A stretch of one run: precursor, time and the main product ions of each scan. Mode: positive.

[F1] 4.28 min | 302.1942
above 40% of base peak | 102.0882, 302.1944
10-40% | 286.1317
below 10% | 95.0848, 100.0731, 103.0892, 108.0720, 109.0700, 110.1017, 121.0334, 123.0860, 124.0830, 126.0323, 128.1156, 130.0569, 146.0540, 249.0801, 268.1287, 273.0527, 283.1164, 285.1344, 287.1154, 300.1355

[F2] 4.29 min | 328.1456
above 40% of base peak | 111.0495, 120.0488, 132.0390, 291.0884
10-40% | 93.0318, 95.0629, 97.0323, 98.9784, 108.0508, 109.0742, 110.0767, 113.9836, 114.0219, 115.0894, 118.0509, 128.0437, 137.1133, 146.0674, 152.0534, 156.0870, 159.0535, 235.0850, 246.0686, 254.0374, 265.0930, 269.1464, 276.0820, 277.0743, 282.1284, 287.0315, 294.1356, 298.1114, 309.1079, 311.1305, 312.1906, 326.1319

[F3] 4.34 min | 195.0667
above 40% of base peak | 106.9983
10-40% | 94.0320, 108.0458, 118.0283, 121.0463, 147.0596
below 10% | 96.0523, 98.0542, 100.0709, 104.0487, 106.0354, 108.9896, 119.0300, 122.0595, 123.0674, 124.0192, 133.0337, 134.1006, 135.0509, 136.0551

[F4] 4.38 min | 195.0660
above 40% of base peak | 106.9974, 118.0303
10-40% | 94.0357, 100.0709
below 10% | 95.0435, 96.0531, 98.0550, 106.0365, 108.0424, 108.9932, 109.0539, 119.0450, 121.0460, 122.0530, 123.0601, 124.0217, 147.0647

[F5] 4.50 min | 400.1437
above 40% of base peak | 400.1450
10-40% | 110.0693, 122.0659, 123.0758, 398.1797
below 10% | 98.1023, 100.0877, 102.0806, 105.0805, 107.0429, 108.9907, 111.0493, 115.0223, 118.0327, 119.0500, 130.0574, 142.0276, 153.0091, 175.0867, 181.0255, 183.1070, 234.1257, 259.0081, 273.1012, 281.1061, 286.7425, 303.1111, 305.1251, 329.1287, 333.1424, 336.0865, 337.1645, 343.0995, 381.1607, 382.1317, 398.3561

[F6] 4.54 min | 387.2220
above 40% of base peak | 100.0709, 106.9951, 130.0422, 341.2109, 359.2226, 369.2020, 385.1470
10-40% | 98.0908, 101.0577, 102.0565, 105.0672, 109.0950, 110.0651, 111.0625, 114.0974, 115.0493, 124.0827, 136.0730, 260.1577, 266.0944, 277.1075, 282.0800, 298.0481, 299.2939, 300.0888, 309.1451, 315.0700, 317.1047, 334.0924, 342.1801, 343.1599, 346.1011, 349.1888, 351.2581, 352.1918, 367.1588

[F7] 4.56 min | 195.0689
above 40% of base peak | 98.0559, 106.9976
10-40% | 118.0320
below 10% | 94.0347, 99.0612, 100.0733, 107.9977, 108.9939, 124.0231, 147.0606

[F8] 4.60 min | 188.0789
above 40% of base peak | 97.0061, 99.0213, 106.0628, 107.0721, 139.0432, 140.0508, 170.0637
10-40% | 108.0804, 112.0162, 113.0285, 130.0607, 138.0370, 152.0543
below 10% | 92.9812, 94.0583, 95.0591, 98.0102, 101.0200, 103.0475, 104.0430, 105.0656, 114.0360, 115.0549, 118.0620, 124.0215, 126.0385, 141.0553, 142.0483, 144.0741, 153.0573, 154.0653, 171.0604, 172.0605

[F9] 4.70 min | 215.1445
above 40% of base peak | 101.0748, 114.0894, 130.0602, 141.0993
10-40% | 85.0345, 89.0395, 91.0515, 93.0510, 103.0614, 107.0527, 108.0676, 109.0848, 111.0883, 112.0868, 113.1002, 115.0571, 118.0631, 135.1073, 136.0287, 155.0458, 169.1351
below 10% | 107.8751, 110.0564, 110.9689, 128.0463, 138.0910, 154.0587, 157.9019

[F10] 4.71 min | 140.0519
above 40% of base peak | 93.0544, 96.0527, 110.0748, 121.0777
10-40% | 97.1032, 98.0481, 129.0520

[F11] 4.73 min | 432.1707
above 40% of base peak | 123.0756, 302.1078, 432.1721
10-40% | 303.1103, 414.1569
below 10% | 122.0656, 124.0845, 154.0504, 285.0781, 286.0751, 292.0815, 304.1079, 312.1089, 358.0901, 415.1606, 416.1447, 430.1528

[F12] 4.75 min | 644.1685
above 40% of base peak | 296.1314, 644.1763
10-40% | 164.0898, 278.0273, 297.1503, 324.1421, 350.0488, 368.0602, 369.0732, 372.0768, 376.1350, 391.0724, 408.1315, 481.1059, 513.1470, 514.1300
below 10% | 109.0617, 110.0702, 277.0348, 279.0202, 281.0781, 291.0419, 297.9738, 301.0736, 306.0363, 316.1330, 318.0620, 319.0443, 332.1343, 336.9243, 372.1993, 381.2096, 436.1049, 452.0753, 472.3216, 642.2317

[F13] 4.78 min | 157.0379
above 40% of base peak | 94.0386, 127.0784, 130.0596
10-40% | 96.9693, 98.9987, 102.0325, 103.0784, 109.0323, 110.0109, 114.0496, 130.9378, 131.0783

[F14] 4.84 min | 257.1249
above 40% of base peak | 130.0586, 255.0745
10-40% | 91.0514, 94.0640, 103.0532, 104.0456, 107.0532, 115.0514, 116.0508, 118.0616, 120.0433, 128.0519, 129.0582, 131.0678, 135.0899
below 10% | 89.0560, 92.0547, 93.0476, 95.0706, 102.0423, 105.0337, 114.0533, 117.0619, 119.0512, 121.0725, 132.0381, 134.0545, 136.0908, 143.0734, 144.0320, 146.0525, 154.0751, 169.0881, 169.1898, 181.0752, 198.0750

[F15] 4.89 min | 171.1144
above 40% of base peak | 98.0902
10-40% | 100.0707, 128.0585, 130.0591
below 10% | 93.0502, 99.0944, 107.0533, 112.1057, 115.0575, 126.0362, 126.0832, 135.0811, 143.0629, 145.0666

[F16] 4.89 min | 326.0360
above 40% of base peak | 308.0268, 324.1435, 326.0345
10-40% | 130.0676, 150.0787, 261.0339, 280.0012, 307.1272, 308.1323, 309.0219
below 10% | 93.0734, 95.0725, 105.0600, 106.0367, 110.0730, 115.0295, 120.0072, 123.0403, 131.0692, 147.1250, 148.0955, 151.0750, 193.7676, 252.0025, 260.0224, 263.9868, 264.1377, 277.0143, 278.0143, 281.0895, 290.1072, 294.1235, 295.0169, 296.0175, 300.0600, 310.1196

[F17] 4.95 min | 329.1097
above 40% of base peak | 329.1126
10-40% | 123.0790, 314.0972
below 10% | 94.0353, 96.0457, 97.0621, 109.0694, 110.0708, 114.0491, 118.0507, 120.0605, 120.1192, 122.0752, 124.0746, 135.0368, 139.0820, 148.0870, 152.0667, 206.1223, 252.2338, 253.1098, 267.1498, 268.1052, 281.0944, 286.0795, 294.1091, 296.1244, 299.0974, 307.2835, 310.0133, 310.1400, 311.1456, 312.1317, 315.1814, 327.1013, 327.1765

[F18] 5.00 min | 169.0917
above 40% of base peak | 95.0566, 98.0913, 107.0558, 122.0857
10-40% | 94.0564, 94.9895, 97.0735, 108.0650, 109.0356, 111.0890, 112.0806, 123.0628, 130.0572, 131.1020, 138.0775, 139.0749
below 10% | 105.0425, 123.9147

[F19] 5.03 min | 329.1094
above 40% of base peak | 329.1106
10-40% | 110.0702, 123.0751
below 10% | 93.0388, 95.0543, 96.0479, 97.0747, 102.0776, 109.0619, 111.0780, 112.0144, 114.0476, 115.0171, 121.0671, 122.0730, 124.0799, 130.0599, 137.0814, 139.0907, 144.0867, 160.0829, 162.1054, 253.1038, 281.1122, 283.1416, 284.1183, 288.0189, 291.1323, 299.0918, 309.1228, 310.1174, 311.1000, 312.0868, 313.1323, 327.1554, 327.3972

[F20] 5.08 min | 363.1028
above 40% of base peak | 299.1026
10-40% | 300.1049, 363.1058
below 10% | 281.0880, 301.0984

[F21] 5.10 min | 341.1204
above 40% of base peak | 118.0308, 147.0581, 259.1107
10-40% | 100.0168, 112.0213, 130.0304, 260.1143, 277.1209, 323.1136
below 10% | 113.0556, 124.0732, 129.0466, 142.0854, 148.0630, 149.0518, 261.1090, 278.1239, 324.1096

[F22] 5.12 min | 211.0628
above 40% of base peak | 98.0519, 100.0146, 105.0614, 107.0584, 113.0889, 115.0523, 132.0767, 133.0744, 137.0704
10-40% | 91.0509, 95.0509, 97.0613, 99.0185, 102.0953, 106.0547, 108.0571, 114.0904, 117.0595, 118.0511, 120.0537, 122.0746, 123.0679, 125.0676, 127.0768, 129.0478, 131.0600, 135.0894, 140.0624, 143.0731, 149.0590, 152.0162, 152.0681, 153.0677, 164.0908, 165.1418, 170.0464

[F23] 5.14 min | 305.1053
above 40% of base peak | 305.1075
10-40% | 277.1093
below 10% | 97.0055, 106.0513, 107.0541, 108.0435, 110.0723, 111.0285, 121.0107, 121.0721, 122.0664, 123.0763, 124.0800, 132.0788, 133.0668, 134.0578, 143.0724, 156.0804, 245.0903, 259.1104, 278.1126, 279.1039, 287.0912, 288.1261, 303.1466

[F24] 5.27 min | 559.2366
above 40% of base peak | 559.2341
10-40% | 122.0697, 429.1685
below 10% | 110.0677, 115.0250, 123.0807, 124.0845, 147.0863, 270.1252, 281.1070, 283.1064, 295.1474, 299.1037, 301.1332, 317.1054, 329.1062, 330.1141, 358.1310, 412.1512, 430.1772, 431.1688, 541.2332

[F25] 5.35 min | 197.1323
above 40% of base peak | 91.0498, 101.0676, 115.0522, 123.0854
10-40% | 81.0352, 93.0560, 94.0273, 95.0637, 99.0112, 99.0593, 100.0675, 104.0427, 109.0637, 110.0854, 111.0594, 113.0763, 114.0655, 118.0675, 124.1052, 128.0717, 130.0501, 136.1031, 139.0519, 142.0720, 144.0672, 154.0620, 162.0506
below 10% | 107.0580, 116.9432, 134.0885

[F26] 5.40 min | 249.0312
above 40% of base peak | 97.0111, 110.0280, 153.0034, 154.0055
10-40% | 98.0068, 108.0400, 109.0303, 110.9912, 111.9933, 113.0018, 117.0577, 121.0310, 122.9901, 123.9932, 125.0053, 126.0186, 126.9750, 130.0553, 140.9989, 166.0082, 169.0332, 217.0121, 233.9936, 249.0275
below 10% | 97.0779, 99.9888, 102.0742, 103.0470, 107.0472, 115.0520, 116.9725, 127.0840, 140.0206, 151.0330, 155.0161, 156.0001

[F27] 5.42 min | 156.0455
above 40% of base peak | 103.0470, 115.0536, 130.0660
10-40% | 95.0413, 96.0751, 97.0317, 102.0314, 104.8907, 107.0419, 111.0766, 113.0673, 128.0720, 129.0475, 138.0385, 139.0957, 146.0572
below 10% | 130.1729

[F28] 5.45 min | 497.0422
above 40% of base peak | 249.0252
10-40% | 107.0482, 123.0405, 140.9990, 154.0105, 169.0306, 216.9987, 251.0173, 261.1209
below 10% | 108.0765, 109.0416, 113.0038, 126.9803, 130.0586, 136.0747, 142.9618, 155.0063, 171.0205, 234.0046, 250.0304, 262.1290, 324.1504

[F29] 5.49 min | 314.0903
above 40% of base peak | 134.0455, 314.0930
10-40% | 107.0312, 109.0428, 118.0651, 128.0457, 130.0620, 146.0611, 182.0620, 183.0463, 270.1190, 284.1172, 296.1411, 298.1192, 299.1205, 312.1370
below 10% | 96.0416, 103.0557, 116.0472, 119.0295, 135.0276, 135.0957, 136.0785, 152.0520, 156.0839, 167.0253, 168.0253, 253.1008, 255.1052, 266.0528, 269.0534, 277.1031, 283.1130, 289.0404, 297.1556, 300.1100

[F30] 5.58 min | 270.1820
above 40% of base peak | 270.1785
10-40% | 99.0875, 112.0737, 113.0357, 126.0906, 127.0841, 211.1430, 228.1767, 268.1086
below 10% | 84.0744, 85.9973, 90.0048, 96.0768, 100.0867, 107.0402, 110.0778, 111.0938, 114.0337, 115.0508, 116.0656, 123.0113, 123.0871, 130.0643, 131.0529, 134.0669, 138.1236, 139.1812, 143.0778, 147.0763, 154.0683, 156.0968, 172.1047, 178.0649, 182.0728, 212.1443, 252.0533

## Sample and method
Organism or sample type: Streptomyces
Mass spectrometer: micrOTOF-Q II
Sample: method: C18 reverse phase, ESI positive, micrOTOF-Q II; extract: ethyl acetate; material: bacterial culture extract; medium: A1 liquid medium; insecticidal activity class: C; setting: deep sea
Study: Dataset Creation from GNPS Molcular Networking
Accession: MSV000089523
